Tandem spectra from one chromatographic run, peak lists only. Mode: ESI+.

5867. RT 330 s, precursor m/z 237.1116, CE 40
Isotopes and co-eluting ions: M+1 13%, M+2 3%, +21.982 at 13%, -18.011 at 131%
79.0549=7,
91.0545=7,
129.0700=9,
131.0857=20,
141.0699=6,
144.0571=14,
159.0807=23,
161.0597=6,
177.0912=7,
187.0755=22,
207.1016=10,
214.2179=12,
219.1017=49,
237.1112=100

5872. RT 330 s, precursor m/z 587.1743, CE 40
70.0660=4,
124.0392=2,
177.0555=2,
214.9957=3,
215.0206=7,
345.1314=2,
467.0987=2,
479.0962=2,
497.1069=3,
551.1212=3,
569.1257=27,
569.3002=2,
570.1307=2,
587.1679=100

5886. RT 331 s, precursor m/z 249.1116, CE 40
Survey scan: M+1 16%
129.0700=8,
131.0856=8,
141.0699=4,
144.0569=4,
145.0648=4,
157.0647=4,
159.0804=14,
161.0960=4,
170.0726=4,
187.0754=10,
189.0908=4,
204.0782=6,
231.1004=5,
249.1111=100

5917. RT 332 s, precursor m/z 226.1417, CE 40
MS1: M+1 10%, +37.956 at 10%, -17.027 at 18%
167.0704=5,
181.0496=5,
194.1153=100,
226.1411=38

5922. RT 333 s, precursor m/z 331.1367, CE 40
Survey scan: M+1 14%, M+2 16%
169.0841=18,
181.0649=11,
203.0530=39,
209.0564=22,
210.0679=11,
211.0751=12,
270.0522=22,
270.0855=20,
271.0953=28,
287.0544=15,
299.0909=20,
315.0500=100,
316.0550=17,
316.0904=53

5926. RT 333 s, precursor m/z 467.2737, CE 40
51.9037=5,
51.9069=4,
214.9445=2,
214.9709=3,
219.0988=2,
335.1839=5,
381.1518=15,
405.1515=3,
423.1623=44,
424.1664=5,
431.2498=2,
435.2833=4,
449.2619=7,
467.2694=100

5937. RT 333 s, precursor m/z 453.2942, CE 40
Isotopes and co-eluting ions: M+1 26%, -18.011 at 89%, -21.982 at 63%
70.0660=1,
107.0491=1,
127.0849=1,
300.9585=1,
317.0309=1,
321.2044=2,
325.1732=1,
327.1908=1,
337.1993=1,
379.0800=1,
407.0769=2,
435.0694=1,
435.2815=2,
453.2961=100

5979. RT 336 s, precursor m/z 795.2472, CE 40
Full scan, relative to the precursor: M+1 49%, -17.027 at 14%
189.0525=52,
215.0699=7,
300.9459=9,
300.9926=7,
351.9258=4,
383.1474=4,
391.1026=4,
431.0407=4,
527.1485=7,
709.8002=3,
751.1129=6,
751.2565=86,
752.2565=16,
795.2467=100

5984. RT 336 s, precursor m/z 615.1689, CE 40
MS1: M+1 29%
247.0573=6,
391.0998=94,
392.1011=4,
615.1641=100

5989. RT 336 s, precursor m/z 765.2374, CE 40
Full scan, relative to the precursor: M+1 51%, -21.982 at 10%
159.0415=16,
189.0530=5,
207.0649=5,
300.9730=7,
721.2459=100,
722.2458=10,
765.2347=82

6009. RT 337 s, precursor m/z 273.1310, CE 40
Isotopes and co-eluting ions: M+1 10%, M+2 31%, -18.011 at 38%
81.0706=2,
91.0549=2,
97.0654=2,
105.0703=2,
114.0557=3,
131.0867=2,
133.1017=2,
147.0450=3,
153.0708=2,
160.0619=2,
181.0659=2,
213.0930=2,
241.0880=2,
273.1327=100

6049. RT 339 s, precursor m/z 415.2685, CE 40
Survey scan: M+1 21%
70.0659=1,
72.0814=1,
167.0712=1,
181.0499=1,
299.1623=1,
300.9608=1,
327.2146=2,
355.2452=2,
379.2953=1,
397.2499=2,
397.3066=2,
415.2635=100

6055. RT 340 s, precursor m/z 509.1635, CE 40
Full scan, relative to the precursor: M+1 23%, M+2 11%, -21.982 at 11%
203.0532=3,
245.0634=13,
289.0531=59,
300.9602=3,
465.1722=2,
509.1609=100

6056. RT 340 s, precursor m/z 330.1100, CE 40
169.0801=27,
185.0422=23,
203.0526=14,
208.0519=33,
236.0469=10,
254.0574=11,
257.0449=5,
269.0807=28,
271.0944=4,
272.0687=5,
282.0524=5,
315.0860=84,
316.0907=7,
330.1092=100

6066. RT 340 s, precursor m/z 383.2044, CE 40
72.0815=5,
104.9925=5,
214.0996=11,
247.0754=5,
248.0834=5,
291.1013=7,
293.0796=5,
323.1275=5,
337.1060=6,
351.0843=10,
351.1240=10,
353.1024=5,
368.1302=6,
383.1987=100

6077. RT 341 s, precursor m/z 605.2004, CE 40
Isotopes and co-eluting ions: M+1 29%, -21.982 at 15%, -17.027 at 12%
177.0541=2,
300.9410=2,
300.9746=2,
361.1033=2,
365.0983=1,
371.1087=2,
377.0979=2,
379.1165=1,
380.1232=1,
392.1225=3,
395.1084=4,
410.1335=14,
411.1377=3,
605.1985=100

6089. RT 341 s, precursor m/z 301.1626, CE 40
181.0653=6,
198.0674=9,
226.0623=22,
227.0584=6,
241.0859=49,
242.0893=4,
245.0701=7,
258.0516=4,
269.0835=24,
269.1357=88,
270.1387=6,
286.0469=5,
286.0829=7,
301.1617=100

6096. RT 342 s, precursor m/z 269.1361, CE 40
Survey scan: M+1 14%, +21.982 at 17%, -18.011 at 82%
81.0704=66,
107.0862=62,
119.0860=85,
147.0804=56,
171.0804=73,
175.0758=56,
181.1009=59,
213.0914=71,
213.1280=73,
223.1487=63,
227.1066=75,
241.0863=57,
241.1586=60,
251.1458=100

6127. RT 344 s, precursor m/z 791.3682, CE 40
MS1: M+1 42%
167.0708=5,
185.0428=12,
245.0643=13,
289.0542=7,
300.9702=29,
363.2480=6,
463.3034=17,
525.3028=28,
543.3127=11,
689.3367=4,
709.7210=8,
729.3716=6,
747.3788=19,
791.3676=100

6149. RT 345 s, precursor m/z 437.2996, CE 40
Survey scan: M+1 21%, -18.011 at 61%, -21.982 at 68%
70.0657=1,
72.0815=1,
81.0705=1,
147.0441=1,
253.1531=1,
300.9656=2,
305.2092=1,
321.2021=1,
419.2916=2,
437.2987=100

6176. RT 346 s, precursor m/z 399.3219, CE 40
72.0813=87,
300.9657=53,
311.2196=100,
339.2499=72,
381.3105=77

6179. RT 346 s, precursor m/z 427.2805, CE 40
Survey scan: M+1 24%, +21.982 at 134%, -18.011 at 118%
70.0658=60,
72.0814=14,
88.0762=13,
118.0864=17,
204.1020=8,
265.1402=11,
326.2112=12,
355.2378=17,
356.2200=9,
373.2484=43,
391.2590=44,
409.2170=9,
409.2689=42,
427.2777=100

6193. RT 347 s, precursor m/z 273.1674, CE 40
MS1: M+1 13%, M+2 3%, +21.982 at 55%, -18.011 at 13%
81.0702=1,
91.0544=1,
93.0702=1,
95.0859=1,
105.0700=1,
117.0699=1,
119.0854=1,
131.0858=1,
143.0854=1,
145.1008=1,
216.8286=1,
273.1667=100

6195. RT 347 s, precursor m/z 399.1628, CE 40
72.0815=9,
237.1099=8,
311.2194=9,
339.2509=9,
381.3109=9,
399.1622=100

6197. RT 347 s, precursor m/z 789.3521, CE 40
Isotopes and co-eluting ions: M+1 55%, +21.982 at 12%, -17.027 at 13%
185.0417=8,
236.2875=6,
245.0634=9,
289.0543=9,
300.9594=15,
332.7881=7,
361.2374=12,
379.2453=10,
461.2881=10,
476.4186=8,
523.2896=15,
541.2975=14,
745.3617=21,
789.3536=100

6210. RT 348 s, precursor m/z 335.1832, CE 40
69.0705=3,
81.0706=6,
93.0703=4,
95.0498=6,
95.0860=4,
107.0858=4,
109.0652=4,
251.1253=4,
292.0709=5,
317.1732=4,
317.2141=4,
318.2432=3,
320.0691=5,
335.1832=100

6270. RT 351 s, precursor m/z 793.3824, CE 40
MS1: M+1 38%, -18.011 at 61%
185.0422=20,
213.9217=15,
213.9468=75,
245.0629=19,
289.0520=21,
300.9782=13,
365.2675=10,
465.3193=6,
509.3083=6,
527.3177=36,
545.3273=13,
587.3406=7,
749.3867=15,
793.3808=100

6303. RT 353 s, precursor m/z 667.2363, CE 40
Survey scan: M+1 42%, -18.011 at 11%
204.0395=3,
205.0479=5,
238.8801=3,
256.0717=6,
300.9587=10,
408.1189=3,
439.1364=25,
440.1438=4,
470.1532=4,
605.1924=4,
635.2089=63,
667.2336=100

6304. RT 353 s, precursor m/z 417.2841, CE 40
107.0494=5,
117.0699=4,
123.0441=5,
145.0649=6,
167.0702=100,
168.0739=6,
173.0598=15,
181.0495=34,
233.0808=6,
301.1773=6,
387.1440=13,
399.2682=11

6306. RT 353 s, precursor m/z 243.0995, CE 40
56.9655=9,
172.0870=26,
181.0531=6,
198.0665=10,
199.0643=13,
211.0638=11,
216.0771=18,
216.2330=8,
217.0755=6,
229.0745=100

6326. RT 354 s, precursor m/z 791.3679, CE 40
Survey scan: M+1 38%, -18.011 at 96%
93.0245=5,
185.0427=8,
245.0645=14,
289.0544=12,
300.9576=25,
363.2528=22,
381.2606=15,
463.3055=6,
525.3053=28,
543.3118=11,
677.6680=6,
747.3754=15,
791.3642=100

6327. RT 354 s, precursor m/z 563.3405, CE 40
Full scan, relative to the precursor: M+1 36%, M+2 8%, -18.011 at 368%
62.9824=2,
64.9781=1,
103.0133=5,
147.0033=6,
203.0529=5,
291.1549=2,
300.9619=3,
379.2451=2,
383.2767=17,
401.2869=1,
419.2386=2,
439.2680=2,
481.2780=2,
563.3462=100

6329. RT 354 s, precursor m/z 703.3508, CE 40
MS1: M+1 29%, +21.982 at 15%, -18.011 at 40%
144.0408=3,
185.0423=5,
203.0526=5,
272.1078=3,
300.9560=6,
347.0942=3,
360.8549=3,
361.2362=3,
378.7837=3,
461.2824=4,
523.2850=7,
527.3223=3,
541.2972=7,
703.3495=100

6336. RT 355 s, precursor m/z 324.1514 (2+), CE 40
69.0706=59,
81.0704=65,
93.0702=40,
95.0495=61,
95.0860=55,
98.9757=100,
109.0652=31,
109.1014=40,
112.9913=30,
158.9966=67,
173.0121=68,
244.9969=87,
307.0955=42,
324.1470=30

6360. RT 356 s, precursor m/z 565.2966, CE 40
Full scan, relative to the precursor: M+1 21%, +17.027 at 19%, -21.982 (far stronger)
62.9825=9,
64.9776=4,
103.0134=26,
104.9927=6,
145.0227=4,
147.0028=32,
300.9500=3,
361.2285=2,
381.2606=14,
399.2656=3,
421.2542=11,
441.2830=6,
483.2932=12,
565.2885=100

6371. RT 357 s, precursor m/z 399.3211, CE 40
300.9789=47,
311.2193=100,
339.2512=75,
381.2605=87,
381.3118=38

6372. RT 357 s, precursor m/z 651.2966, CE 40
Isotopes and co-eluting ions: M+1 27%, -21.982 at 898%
62.9823=7,
104.9925=24,
150.1442=6,
159.9647=6,
185.0420=9,
214.2601=100,
300.9567=26,
320.9114=6,
336.0078=6,
363.2506=17,
437.2549=7,
525.3035=69,
565.2989=15,
607.3058=31

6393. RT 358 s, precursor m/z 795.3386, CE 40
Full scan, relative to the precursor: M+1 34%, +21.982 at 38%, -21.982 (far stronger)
73.0272=17,
103.0131=46,
120.1247=15,
147.0025=37,
147.1104=13,
245.0613=18,
250.9182=13,
298.3499=15,
300.9759=100,
414.2499=16,
709.9737=38,
751.3442=98

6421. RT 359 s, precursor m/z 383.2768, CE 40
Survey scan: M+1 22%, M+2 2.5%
300.9763=1,
383.2760=100

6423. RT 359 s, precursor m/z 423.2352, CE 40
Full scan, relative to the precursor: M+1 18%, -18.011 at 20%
64.9780=1,
70.0661=1,
81.0703=1,
93.0701=1,
107.0859=1,
269.1345=1,
300.9718=1,
391.2066=1,
405.2279=1,
423.2343=100

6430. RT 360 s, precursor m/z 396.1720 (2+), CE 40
69.0705=44,
70.0658=41,
72.0814=81,
81.0704=48,
98.9758=54,
158.9962=41,
309.2035=51,
337.2365=50,
344.2571=39,
360.2719=87,
361.2880=36,
378.2815=85,
379.2439=100,
379.2955=80

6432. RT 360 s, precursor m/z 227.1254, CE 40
55.0550=4,
81.0705=4,
84.9602=5,
90.9772=100,
93.0704=5,
143.0860=4,
158.9642=18,
171.1176=5,
195.0997=51,
209.1154=10,
214.2342=13,
214.2594=4,
227.1239=75

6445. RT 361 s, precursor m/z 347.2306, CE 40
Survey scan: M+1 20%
315.1557=1,
329.1722=1,
347.2296=100

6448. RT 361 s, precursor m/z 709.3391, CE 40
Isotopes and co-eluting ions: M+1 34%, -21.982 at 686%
62.9824=13,
103.0135=35,
104.9922=24,
147.0029=40,
177.0143=10,
300.9789=11,
345.2391=11,
405.2580=8,
447.2743=8,
525.3016=12,
565.2961=15,
585.3231=14,
627.3356=8,
709.3364=100

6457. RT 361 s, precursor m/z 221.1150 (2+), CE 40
58.0659=100,
90.9773=23,
93.0703=4,
105.0703=5,
119.0855=4,
127.0157=9,
133.1012=5,
147.1168=5,
148.0760=6,
160.0757=6,
161.0963=5,
175.1117=10,
203.1054=4,
216.9039=5

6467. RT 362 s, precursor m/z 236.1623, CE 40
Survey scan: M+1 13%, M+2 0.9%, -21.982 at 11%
236.0904=1,
236.1048=1,
236.1411=3,
236.1618=100,
236.2051=1

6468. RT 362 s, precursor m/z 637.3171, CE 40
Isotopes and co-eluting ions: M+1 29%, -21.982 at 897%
62.9824=9,
88.9978=6,
104.9927=35,
147.0029=4,
177.0144=6,
185.0421=29,
349.2720=8,
371.2502=5,
511.3242=100,
512.3264=8,
533.3060=6,
551.3153=28,
593.3276=45,
594.3312=5

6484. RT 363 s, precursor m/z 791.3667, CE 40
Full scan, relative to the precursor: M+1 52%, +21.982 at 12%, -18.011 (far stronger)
66.0458=30,
177.0542=100,
300.9382=30,
300.9719=56,
525.3040=53,
543.3043=62,
585.3203=36,
747.3801=47

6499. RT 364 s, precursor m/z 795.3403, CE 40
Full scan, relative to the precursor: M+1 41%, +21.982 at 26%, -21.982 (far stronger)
103.0132=30,
147.0030=33,
300.9746=45,
405.2576=26,
408.4261=24,
525.2959=46,
627.3299=39,
669.3310=29,
751.3502=100

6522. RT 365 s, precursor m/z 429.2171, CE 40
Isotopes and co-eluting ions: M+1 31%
312.1307=1,
327.1488=17,
328.1517=2,
341.1644=10,
342.1696=1,
355.1426=1,
371.1383=1,
397.2585=1,
399.1712=1,
400.1768=2,
401.1826=1,
413.1849=1,
414.1917=1,
429.2159=100

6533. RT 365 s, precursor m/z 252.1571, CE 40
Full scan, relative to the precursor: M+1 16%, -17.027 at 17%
252.0937=1,
252.1569=100,
252.2047=1

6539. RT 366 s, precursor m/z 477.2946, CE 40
53.0307=2,
53.0337=2,
58.9611=2,
64.9781=4,
145.0283=2,
177.0544=4,
235.1064=2,
251.0926=3,
319.1888=3,
347.1931=3,
445.1828=26,
446.1865=3,
459.2829=3,
477.2926=100

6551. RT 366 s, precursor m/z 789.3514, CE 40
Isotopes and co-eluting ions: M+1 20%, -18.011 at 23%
117.0346=10,
145.0282=17,
177.0548=25,
182.9465=10,
226.0021=11,
264.9940=11,
300.9644=38,
335.2685=11,
523.2847=17,
541.2924=15,
745.3510=23,
789.3413=100

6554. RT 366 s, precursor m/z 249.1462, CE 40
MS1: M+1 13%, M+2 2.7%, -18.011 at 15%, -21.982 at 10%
67.0547=1,
79.0546=1,
81.0704=2,
91.0542=1,
93.0700=1,
95.0857=1,
105.0700=1,
119.0857=2,
121.1009=1,
133.1011=1,
193.0063=1,
220.9057=1,
231.1373=1,
249.1458=100

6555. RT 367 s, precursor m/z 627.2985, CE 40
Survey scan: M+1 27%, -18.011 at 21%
58.9610=1,
64.9781=2,
109.1012=2,
118.1291=1,
245.0637=7,
289.0231=2,
289.0533=18,
300.9698=10,
361.2347=12,
379.2451=17,
541.2909=3,
583.3065=17,
609.2850=3,
627.2953=100

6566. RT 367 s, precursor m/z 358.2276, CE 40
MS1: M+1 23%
237.1389=2,
342.1968=24,
342.2401=1,
343.2027=7,
358.2274=100

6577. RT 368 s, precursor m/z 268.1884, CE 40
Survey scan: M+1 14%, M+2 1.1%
236.1622=100,
237.1657=6,
268.1884=83

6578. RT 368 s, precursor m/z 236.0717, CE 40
72.0812=10,
86.0968=10,
87.1003=8,
90.9765=8,
223.0632=10,
236.0717=100

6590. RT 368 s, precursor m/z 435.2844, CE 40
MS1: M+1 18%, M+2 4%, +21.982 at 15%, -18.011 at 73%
64.9782=1,
81.0704=1,
127.0843=1,
193.0962=1,
281.1483=1,
295.1646=1,
300.9489=1,
303.1939=2,
311.1584=1,
319.1912=1,
399.2701=1,
417.2711=6,
418.2686=1,
435.2827=100

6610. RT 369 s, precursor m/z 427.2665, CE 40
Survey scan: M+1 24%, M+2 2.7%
70.0657=1,
218.0378=1,
395.2410=3,
409.2641=1,
427.2675=100

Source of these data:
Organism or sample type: Triticum aestivum
Instrument: Thermo Q Exactive HF-X Orbitrap
Strain: Zhoumai 22
Extract: 80% methanol
Material: grain
Method: positive polarity, C18
This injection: cultivar: ZM22; sample source: wheat grains
Title: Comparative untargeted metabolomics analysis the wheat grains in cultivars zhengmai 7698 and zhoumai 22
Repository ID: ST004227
